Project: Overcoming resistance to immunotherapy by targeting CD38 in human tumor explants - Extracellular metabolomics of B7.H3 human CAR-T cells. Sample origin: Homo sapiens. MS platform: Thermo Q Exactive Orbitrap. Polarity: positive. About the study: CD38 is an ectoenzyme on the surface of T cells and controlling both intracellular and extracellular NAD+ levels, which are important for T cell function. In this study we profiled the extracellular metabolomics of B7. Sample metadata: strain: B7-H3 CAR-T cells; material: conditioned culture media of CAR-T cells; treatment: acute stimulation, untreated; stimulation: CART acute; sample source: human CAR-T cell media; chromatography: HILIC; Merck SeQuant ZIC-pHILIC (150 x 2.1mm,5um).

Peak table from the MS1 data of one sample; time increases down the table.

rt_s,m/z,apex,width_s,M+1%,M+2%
406,172.133,2.1e6,59,12,-
406,114.092,1.7e6,28,9,-
406,186.160,1.4e6,39,-,-
406,228.196,1.0e6,54,-,-
406,146.981,8.1e5,42,-,-
406,269.124,6.8e5,29,-,-
406,261.121,6.0e5,34,-,-
406,154.086,5.3e5,19,-,-
406,243.060,4.6e5,14,-,-
406,145.072,4.5e5,12,-,-
406,109.101,4.1e5,64,-,-
406,185.092,3.8e5,43,-,-
406,169.134,2.7e5,58,-,-
406,102.091,2.7e5,14,-,-
407,234.077,1.6e6,38,8,-
407,174.039,1.0e6,13,-,-
407,237.087,9.5e5,20,14,-
407,205.104,8.0e5,12,-,-
407,134.081,6.4e5,15,-,-
407,200.053,5.0e5,14,-,-
407,222.088,3.7e5,29,-,-
407,167.082,2.9e5,53,-,-
409,236.055,4.7e5,20,-,-
409,146.045,3.9e5,13,-,-
411,509.219,8.5e5,16,27,-
411,203.103,7.1e5,17,-,-
411,276.090,6.7e5,22,18,-
411,267.059,4.6e5,15,-,-
412,158.154,1.7e6,23,-,-
412,199.072,3.9e5,28,-,-
413,158.081,2.3e6,23,9,-
413,267.145,4.6e5,17,-,-
415,203.139,8.6e5,17,-,-
415,199.058,3.8e5,23,-,-
416,74.024,1.2e6,14,-,-
418,162.113,8.0e5,15,-,-
418,333.090,4.1e5,13,-,-
418,84.081,2.9e5,26,-,-
419,158.118,1.7e6,21,13,-
419,156.077,1.0e6,27,8,-
419,116.107,6.7e5,9,-,-
419,687.216,4.2e5,13,34,-
419,129.102,3.3e5,15,-,-
420,168.077,1.5e6,13,9,-
420,144.102,9.3e5,20,-,-
420,125.108,2.6e5,32,-,-
421,225.135,4.1e5,10,-,-
421,167.049,2.9e5,29,-,-
422,165.051,1.9e6,31,-,-
422,219.098,1.3e6,7,-,-
422,328.160,6.8e5,7,-,-
422,241.080,5.0e5,10,-,-
422,214.083,4.6e5,13,-,-
422,413.142,4.3e5,8,-,-
422,206.078,3.1e5,30,-,-
422,349.140,2.9e5,13,-,-
422,187.085,2.8e5,8,-,-
423,367.150,2.3e6,19,19,-
423,227.103,1.1e6,8,19,-
423,258.991,7.1e5,24,-,-
423,107.967,6.9e5,23,-,-
423,356.218,6.3e5,17,-,-
423,155.082,4.6e5,15,-,-
423,181.029,3.8e5,30,-,-
423,196.004,3.3e5,30,-,-
423,313.139,2.9e5,9,-,-
423,344.182,2.8e5,8,-,-
423,198.113,2.6e5,45,-,-
425,244.118,1.1e6,9,-,-
425,216.123,1.0e6,9,-,-
425,201.040,9.2e5,9,-,-
425,181.053,5.0e5,7,-,-
425,234.134,4.4e5,10,-,-
425,142.134,4.3e5,22,-,-
425,201.074,2.9e5,7,-,-
425,215.040,2.9e5,12,-,-
426,325.038,9.5e5,7,-,-
426,384.113,5.3e5,8,-,-
426,331.064,4.8e5,17,-,-
426,283.070,3.5e5,5,-,-
426,189.988,2.9e5,6,-,-
427,261.088,3.0e6,6,9,-
427,174.014,2.7e6,8,-,-
427,139.050,2.3e6,5,-,-
427,302.121,2.0e6,8,14,-
427,303.056,9.7e5,6,-,-
427,410.104,9.3e5,6,-,-
427,277.062,7.2e5,6,-,-
427,253.067,6.4e5,7,-,-
427,152.032,5.9e5,8,-,-
427,398.141,5.2e5,9,30,-
427,311.147,5.1e5,5,-,-
427,341.083,4.3e5,6,-,-
427,242.114,4.0e5,10,-,-
427,322.088,3.0e5,6,-,-
427,306.135,2.8e5,7,-,-
428,119.016,2.4e6,16,-,-
428,141.066,2.4e6,7,-,-
428,192.075,1.4e6,8,-,-
428,143.082,1.3e6,14,-,-
